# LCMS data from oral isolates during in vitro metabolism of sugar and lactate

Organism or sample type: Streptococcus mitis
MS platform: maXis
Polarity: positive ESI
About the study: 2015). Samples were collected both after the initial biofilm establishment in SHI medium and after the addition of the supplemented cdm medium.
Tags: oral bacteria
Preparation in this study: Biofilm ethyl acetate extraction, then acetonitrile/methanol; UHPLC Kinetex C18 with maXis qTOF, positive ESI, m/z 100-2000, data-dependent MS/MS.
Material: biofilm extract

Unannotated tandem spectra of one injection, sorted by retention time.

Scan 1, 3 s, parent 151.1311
strong (>30%): 134.0959 135.1035
medium (5-30%): 99.9827 112.9510 120.0815 124.0158 128.0238 132.0070 134.9401 134.9933 136.1068 151.1299
weak (<5%): 135.9430

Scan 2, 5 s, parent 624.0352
strong (>30%): 622.0291
medium (5-30%): 393.9713 455.9867 475.9921 477.9878 540.0045
weak (<5%): 269.9361 331.9536 351.9584 413.9739 415.9705 558.0149 624.0286

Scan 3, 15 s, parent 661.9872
strong (>30%): 659.9851
medium (5-30%): 210.9073 267.9685 363.9280 385.4491 408.9032 420.0290 449.9520 453.9672 455.4865 520.6545 531.8857 542.3882 599.0931 601.9120 602.0341 607.0302 622.0330 642.0208 651.0385 651.5413 661.9927

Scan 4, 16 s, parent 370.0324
strong (>30%): 143.0175 183.0466 192.0548 273.0795 282.0857
medium (5-30%): 129.0044 129.0278 139.0114 153.0399 155.0187 162.0488 165.0430 167.0218 173.0278 174.0410 189.0227 193.0597 201.0617 203.0392 246.0510 255.0636 264.0726

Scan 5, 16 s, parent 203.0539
strong (>30%): 203.0518
medium (5-30%): 100.9901 106.9476 111.0259 119.0074 120.0257 127.0316 131.0005 132.9798 133.0325 141.0320 142.9886 143.0204 144.0632 147.0268 149.0082 156.0363 157.0325 183.9624 188.0883 188.1375 191.0217

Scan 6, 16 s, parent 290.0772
strong (>30%): 191.0383 200.0434
medium (5-30%): 107.0082 110.0091 119.0191 131.0159 155.0265 156.0328 158.9928 161.0259 182.0309 182.9669 182.9966 209.0489 228.9643 247.0604 252.9606
weak (<5%): 149.9721 152.0207 153.0281 202.0338 246.0668

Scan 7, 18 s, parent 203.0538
strong (>30%): 203.0521
medium (5-30%): 97.0198 98.9717 105.0226 111.0173 112.0270 126.0226 131.0021 143.0243 149.0195 150.0197 154.9457 155.0163 156.0359 158.9637 158.9812 162.0270 164.0320 167.0182 168.9547 178.9058 184.0002

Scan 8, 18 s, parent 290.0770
strong (>30%): 191.0379 200.0421
medium (5-30%): 98.9756 127.0145 129.0055 131.0179 139.0161 146.0236 147.0334 152.0242 155.0248 156.0349 158.9958 161.0242 170.9973 182.0307 182.9646 189.0057 201.0451 209.0482 218.0540 246.0680

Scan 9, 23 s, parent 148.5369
strong (>30%): 135.1038
medium (5-30%): 120.0799 121.0803 132.0017 134.0962 136.1060
weak (<5%): 104.0490 105.0665 107.0840 110.9735 122.0554 122.1006 125.0262 126.9630 134.8753 146.9592

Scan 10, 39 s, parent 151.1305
strong (>30%): 135.1039
medium (5-30%): 120.0799 132.0012 134.0940 136.1075 148.1123 151.1303
weak (<5%): 91.0551 106.0684 109.0073 110.9714 111.0070 116.0601 118.0674 122.0972 123.0667 124.0777 130.9951 135.0533 135.9243 136.0457 149.1192

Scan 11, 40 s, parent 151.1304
strong (>30%): 135.1034
medium (5-30%): 120.0806 134.0951 136.1077 151.1292
weak (<5%): 92.0625 104.0510 107.0835 110.9714 119.0725 122.0972 123.0932 124.0511 132.0039 132.0793 133.0853 134.1196 137.1103 149.1216

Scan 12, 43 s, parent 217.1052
strong (>30%): 174.9919 217.1055
medium (5-30%): 97.0081 97.9138 100.9921 117.9567 122.9519 124.8926 124.9349 128.9870 135.1180 143.0076 154.9866 172.9463 193.0002 196.9518
weak (<5%): 177.0022

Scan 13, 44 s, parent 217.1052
strong (>30%): 217.1048
medium (5-30%): 101.9665 104.9869 118.9140 128.0664 130.9974 133.9892 135.0047 136.9215 150.0197 160.8764 164.1136 168.9883 171.9949 172.0785 174.0106 175.0965 176.9713 180.9783 191.0751 197.0943 213.0950

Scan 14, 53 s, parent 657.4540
strong (>30%): 166.0852 331.2081 353.0982 411.1277 433.0997 449.0827 452.9119 454.1749 471.9212 479.0818 505.3289 511.3911 520.9451 544.8708 564.3253 569.1152 572.6245 583.0200 595.2072 604.7717 613.0369 649.9877

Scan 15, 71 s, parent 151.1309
strong (>30%): 134.0977 135.1035 151.1309
medium (5-30%): 103.0506 105.0706 106.0665 110.9760 118.0627 120.0799 121.0877 132.0016 136.1090 139.0631 145.0499
weak (<5%): 121.8840 129.9699 135.1274

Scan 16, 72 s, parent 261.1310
strong (>30%): 261.1270
medium (5-30%): 109.1030 125.9872 166.9790 169.9730 173.0040 173.1559 188.9491 192.9810 194.0080 200.9296 208.9552 213.9763 217.2054 219.1102 221.0588 223.1617 227.8719 230.9859 237.9522 239.0433 259.0842

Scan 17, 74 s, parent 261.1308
strong (>30%): 261.1288
medium (5-30%): 109.0635 125.9849 168.0274 171.0905 173.0092 174.9887 175.0255 183.0162 193.1082 211.0068 215.9723 216.0191 218.0098 222.9715 230.9586 231.1432 237.9491 259.1227

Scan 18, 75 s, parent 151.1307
strong (>30%): 134.0949 135.1035 151.1311
medium (5-30%): 91.0571 104.0064 107.0856 110.9741 112.0053 114.0280 115.0568 118.0649 120.0804 128.0147 129.0187 132.0033 133.0008 133.8948 134.8268 134.9377 135.1297 136.1078

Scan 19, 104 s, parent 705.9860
strong (>30%): 644.0098
medium (5-30%): 324.9504 338.2612 387.0176 432.9798 435.9791 540.0272 551.4270 575.9395 575.9777 581.9924 601.9806 602.0178 622.0217 623.9805 629.4910 642.1422 645.0065 646.0115 657.4222 691.0042 705.9767

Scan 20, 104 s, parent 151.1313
strong (>30%): 134.0952 135.1029 136.1054 151.1292
medium (5-30%): 88.0121 93.0774 95.1180 103.0405 104.0064 107.0723 110.0113 118.0649 120.0781 122.0994 132.0062 134.9378 134.9748 137.1033
weak (<5%): 136.9939

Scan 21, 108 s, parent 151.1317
strong (>30%): 134.0965 135.1039
medium (5-30%): 93.0678 94.0419 104.0064 105.0604 106.0605 107.0629 116.9302 119.0704 120.0797 122.0947 123.0690 131.9994 133.0028 133.0877 136.1064 151.1309
weak (<5%): 110.0112 118.0649 136.8355 136.9519

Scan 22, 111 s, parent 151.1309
strong (>30%): 134.0958 135.1032 136.1067
medium (5-30%): 91.0514 94.0631 108.9908 109.1009 120.0794 121.0902 122.0994 123.0822 128.0180 132.0049 132.0771 137.1383 151.1299

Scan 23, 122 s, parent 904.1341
strong (>30%): 644.0089
medium (5-30%): 281.1071 283.1024 284.0995 287.1940 411.9352 475.9810 476.9846 518.9575 526.8808 545.8004 551.9270 565.5363 590.5310 600.9066 645.0213 646.0029 647.0078 726.9508 798.8541 826.8722 856.1475

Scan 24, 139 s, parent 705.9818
strong (>30%): 644.0125
medium (5-30%): 84.9106 259.0042 332.9128 344.0398 414.8813 435.7755 452.9545 492.9861 496.5364 572.0011 582.0212 589.7191 603.0310 615.7109 623.0364 624.9504 643.4642 645.0076 646.0110 704.0184 705.9820

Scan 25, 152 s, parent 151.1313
strong (>30%): 134.0944 135.1034 151.1298
medium (5-30%): 92.0626 105.0136 110.0098 119.0162 119.0683 120.0819 120.9608 121.0899 128.0215 130.9998 132.0005 132.0863 134.9262 135.0002 149.1193

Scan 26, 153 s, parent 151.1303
strong (>30%): 134.0964 135.1024 136.1067 151.1296
medium (5-30%): 92.0588 106.0050 106.0665 110.0071 110.9710 113.9005 120.0257 120.0779 132.0052 134.1160 136.9403 136.9775 149.1120

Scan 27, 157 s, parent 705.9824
strong (>30%): 644.0107
medium (5-30%): 167.0640 240.9735 318.9548 389.0328 441.2852 461.8547 516.1326 518.0016 539.2137 553.9771 563.5506 582.0109 604.9777 605.8592 610.8317 621.5421 622.0353 624.8659 645.0023 647.0334 657.7337

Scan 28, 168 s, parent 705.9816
strong (>30%): 644.0060
medium (5-30%): 125.9894 342.2407 380.9495 393.9945 476.8631 504.1086 520.9727 532.0099 553.1295 583.0347 597.9492 602.0176 613.8358 622.0323 625.5027 640.1013 645.0247 646.0162 647.9601 691.7839 705.9823

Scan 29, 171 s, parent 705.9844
strong (>30%): 644.0104
medium (5-30%): 341.4092 393.4615 408.0428 414.9179 419.8988 430.3873 457.9537 473.0854 496.3902 539.9997 562.0021 597.9348 602.0374 621.9888 630.9651 635.8086 638.8282 645.0000 666.9893 678.6197 705.9827

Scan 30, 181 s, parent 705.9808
strong (>30%): 644.0136 705.9824
medium (5-30%): 396.0077 408.8389 444.8165 445.0641 453.8994 471.8911 502.8670 535.7346 580.4329 591.1068 597.7544 602.0538 622.0303 623.0015 631.1698 644.1407 645.0175 646.0000 697.9796 701.9866

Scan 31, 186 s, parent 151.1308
strong (>30%): 134.0960 135.1038
medium (5-30%): 91.0495 95.0754 116.9340 117.0658 120.0803 121.0834 128.0186 133.9018 136.1078 148.1148 149.0537 151.1285
weak (<5%): 93.0679 107.0671 118.0606 123.0646 124.0779 132.0066 136.9333 149.1485

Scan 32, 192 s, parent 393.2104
strong (>30%): 393.2083
medium (5-30%): 146.9955 149.0194 192.9423 193.9970 204.9670 214.9178 220.9021 222.9805 224.9582 238.9541 264.9247 285.9510 306.9461 307.1240 324.9289 329.1579 332.0637 335.8789 347.1884 348.9892 352.0558

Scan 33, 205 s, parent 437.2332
strong (>30%): 437.2334
medium (5-30%): 158.9212 169.0196 172.9884 184.8842 227.0196 232.9016 232.9836 243.9578 250.9453 256.9616 257.9100 266.8752 295.9823 305.1079 327.0274 327.2182 329.4071 387.9305 398.1018 402.2143 416.9676

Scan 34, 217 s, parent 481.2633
strong (>30%): 481.2571
medium (5-30%): 130.9998 153.0209 178.1198 194.0054 198.9290 214.9179 217.1176 227.9652 228.9067 256.8948 298.0507 316.9499 346.9846 359.1151 381.8865 392.0220 414.9504 415.2018 415.3965 426.0796 448.5014

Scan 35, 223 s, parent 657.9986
strong (>30%): 233.9598 325.9738 352.9975 355.0009 360.8898 474.0425 537.9113 567.8914 567.9246 573.0251 579.2878 586.9869 596.8841 602.0248 613.1458 629.1169 631.9554 641.5172

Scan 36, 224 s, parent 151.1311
strong (>30%): 135.1027
medium (5-30%): 92.9028 103.0547 106.0645 110.9738 120.0796 121.0856 132.0032 134.0700 134.0950 135.1506 136.1074 137.1094 151.1299
weak (<5%): 136.9892

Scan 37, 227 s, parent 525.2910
strong (>30%): 525.2874
medium (5-30%): 201.1075 219.0161 237.0476 267.1159 297.1306 300.9680 325.1516 339.1918 359.0925 370.8214 381.1052 413.1484 450.3959 451.9769 453.2556 470.1768 484.0963 486.1083 495.4818

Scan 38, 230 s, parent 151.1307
strong (>30%): 134.0962 135.1040 151.1313
medium (5-30%): 95.0250 97.9869 106.0646 110.0093 110.9737 111.0072 113.9644 120.0803 128.0171 132.0013 135.1391 136.1076 137.1416 139.0633 139.0914 147.0994 148.1109 149.0659
weak (<5%): 121.0857

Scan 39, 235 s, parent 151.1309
strong (>30%): 134.0960 135.1035
medium (5-30%): 105.0667 106.0686 110.9695 115.0505 118.9641 120.0829 122.0556 128.0198 131.0614 132.0040 132.0795 136.1046 146.9956 151.1289
weak (<5%): 121.0878 121.9061 132.0201 149.1194

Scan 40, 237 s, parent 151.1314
strong (>30%): 134.0940 135.1041
medium (5-30%): 91.0552 96.9357 106.0030 106.0633 107.0692 110.0080 110.9747 118.0628 120.0843 121.0790 122.0577 122.0932 132.0008 132.0795 136.1069 136.1288 137.0895 137.1104 143.9949 151.1302

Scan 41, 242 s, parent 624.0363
strong (>30%): 622.0295
medium (5-30%): 393.9698 477.9883 540.0059
weak (<5%): 289.9431 331.9525 351.9599 413.9752 415.9695 455.9855 475.9928 558.0140 624.0316

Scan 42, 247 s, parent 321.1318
strong (>30%): 321.1290
medium (5-30%): 184.9520 216.9856 222.0336 227.0587 235.0387 239.0404 247.9906 253.0907 260.8494 271.1448 277.0981 279.2333 280.2352 294.9698 299.1202 300.0331
weak (<5%): 240.0878 280.0453 301.2995 304.9551 319.2287

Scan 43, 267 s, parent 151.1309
strong (>30%): 134.0965 135.1040
medium (5-30%): 93.0699 106.0625 116.9303 120.0794 121.0788 122.0952 128.0148 133.0947 136.1063 137.0616 151.1309
weak (<5%): 115.9596 128.9646 129.0234 132.0047 132.1001 135.0304 136.9893 137.1291

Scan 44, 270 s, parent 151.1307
strong (>30%): 134.0960 135.1033
medium (5-30%): 117.0610 118.0585 120.0793 122.0606 122.0952 132.0001 136.1073 151.1316
weak (<5%): 110.0040 116.9324 119.0683 121.0265 124.0159 127.0349 132.0818 135.1483 137.1119

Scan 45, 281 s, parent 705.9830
strong (>30%): 644.0076 705.9838
medium (5-30%): 135.0026 175.0336 306.8766 345.8401 358.9266 393.0749 426.7906 434.8250 464.3647 466.9458 480.8920 490.4181 546.0243 564.9361 580.7932 582.0265 597.3853 612.8111 614.2850 643.5758

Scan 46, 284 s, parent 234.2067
strong (>30%): 186.1842 234.2051
medium (5-30%): 122.0775 143.0197 173.1717 187.1826 192.9977 193.9916 194.9741
weak (<5%): 115.9531 119.0901 128.9871 161.0938 174.9888 180.8661 181.9652 189.0505 195.0130 207.0494 209.0416 215.1864 225.0717

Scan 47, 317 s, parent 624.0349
strong (>30%): 622.0282
medium (5-30%): 540.0045 558.0123
weak (<5%): 311.9443 331.9525 333.9464 393.9687 413.9742 455.9837 475.9913 477.9892 541.0070 624.0333

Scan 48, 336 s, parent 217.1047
strong (>30%): 217.1041
medium (5-30%): 120.9718 128.9858 129.0618 139.9848 146.9884 160.9802 164.9205 166.9766 169.9835 170.0951 174.9809 181.1523 186.1339 187.9167 188.1241 192.0064 193.0005 197.0611 212.9995 214.9821 215.0813

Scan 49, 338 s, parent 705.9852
strong (>30%): 644.0107 645.0142
medium (5-30%): 184.0766 300.9300 367.1361 369.1944 406.9181 429.0178 442.9887 444.9176 489.8981 497.9969 504.0419 517.9792 529.1177 567.0051 582.0361 586.3846 593.9753 621.9962 649.1060 705.9925

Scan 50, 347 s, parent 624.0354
strong (>30%): 622.0288
medium (5-30%): 393.9687 413.9745 477.9890 540.0059
weak (<5%): 289.9448 290.9263 331.9531 395.9619 415.9733 455.9857 475.9927 558.0128 624.0283

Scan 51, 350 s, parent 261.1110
strong (>30%): 261.1091
medium (5-30%): 95.0833 102.9680 128.9828 135.0906 140.9922 143.9926 152.9546 164.9922 167.0488 184.9819 187.0966 204.1049 211.1506 213.9651 219.0605 220.0278 220.9616 230.0949 241.8830 259.1488
weak (<5%): 224.8153

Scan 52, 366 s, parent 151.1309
strong (>30%): 134.0967 135.1039
medium (5-30%): 120.0791 136.1070 151.1303
weak (<5%): 88.9614 105.0606 107.0734 113.9666 117.0552 118.0738 121.0824 123.0979 132.0042 132.0796 134.9935 135.1647 136.0337 139.0610 148.1102 149.1147

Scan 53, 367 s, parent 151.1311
strong (>30%): 134.0965 135.1036
medium (5-30%): 119.0685 120.0780 136.1064 151.1318
weak (<5%): 92.9029 94.0633 104.0066 105.0556 108.0766 110.0082 110.9779 118.0629 121.0835 122.0227 122.0995 123.1001 131.9998 133.0856 134.1231 149.0903

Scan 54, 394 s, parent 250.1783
strong (>30%): 250.1780
medium (5-30%): 98.9705 115.0314 126.9610 131.0797 147.9552 156.8907 157.0204 166.9408 175.0101 177.1624 182.0755 183.9872 184.0600 188.0506 208.9412 215.1604 217.0846 225.0421 230.1643 235.0969 243.0172

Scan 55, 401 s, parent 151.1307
strong (>30%): 134.0957 135.1038
medium (5-30%): 120.0799 136.1056 151.1309
weak (<5%): 91.0610 101.0444 105.0564 110.9780 118.0759 119.0706 121.0814 122.0974 128.0217 132.0773 133.0811 134.9195 134.9449 137.1062

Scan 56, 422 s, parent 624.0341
strong (>30%): 622.0285
medium (5-30%): 393.9687 475.9940 477.9846 540.0029 558.0174
weak (<5%): 287.9469 289.9381 329.9625 331.9529 351.9592 352.9513 353.9573 455.9888 457.9865 541.0125

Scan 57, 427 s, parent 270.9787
strong (>30%): 102.0934 109.1012 111.9677 123.1178 131.0023 141.9580 155.0837 156.9656 158.9612 177.9129 181.0431 192.0756 202.9550 210.9136 220.8789 222.9839 225.2184 225.9208 228.0287 249.0483 256.2570 269.2282

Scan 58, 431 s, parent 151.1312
strong (>30%): 134.0967 135.1037 151.1303
medium (5-30%): 120.0805 136.1060 148.1127
weak (<5%): 108.0808 109.0866 109.8591 110.0553 117.0703 118.0643 121.0842 122.0954 122.1129 132.0045 134.0056 134.1301 137.1129 139.0611 148.9810

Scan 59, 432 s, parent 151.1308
strong (>30%): 134.0958 135.1033 151.1305
medium (5-30%): 94.0633 120.0807 131.9995 136.1077 139.0620
weak (<5%): 91.0566 93.0584 99.0042 106.0601 110.0052 110.0574 110.9696 121.0814 122.0931 123.0714 124.0759 129.0190 137.1106 148.1083

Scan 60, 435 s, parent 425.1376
strong (>30%): 425.1375
medium (5-30%): 109.1012 151.1118 211.0293 223.0702 235.9034 247.9597 266.8790 267.1001 297.0213 331.2236 336.1679 342.1384 345.0379 353.0094 366.0431 370.2090 391.2625 395.9691 396.0959 408.2929 409.0372

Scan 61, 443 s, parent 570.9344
strong (>30%): 316.9285 318.9220 334.9338 570.9327
medium (5-30%): 88.0197 134.9981 254.8989 284.9931 318.9980 319.9299 324.9366 335.2050 336.9368 338.9356 386.4039 408.0473 445.8883 466.1466 479.1570 508.0134 531.2949 545.0300

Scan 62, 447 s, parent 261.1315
strong (>30%): 261.1299
medium (5-30%): 101.9487 130.8817 131.0685 147.9578 160.1130 175.0049 175.1498 186.9198 194.1056 201.1107 202.0404 220.9145 222.1200 236.0563 236.8887 236.9439 236.9684 256.9622 259.1650

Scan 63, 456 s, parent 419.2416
strong (>30%): 419.2392
medium (5-30%): 178.9630 192.9206 204.8762 216.9243 235.1733 256.2607 287.0058 298.9382 299.9507 302.9569 317.9645 321.0559 340.8988 355.2264 372.0761 384.9617 395.8423 396.8724 404.2732 409.3913 416.7733
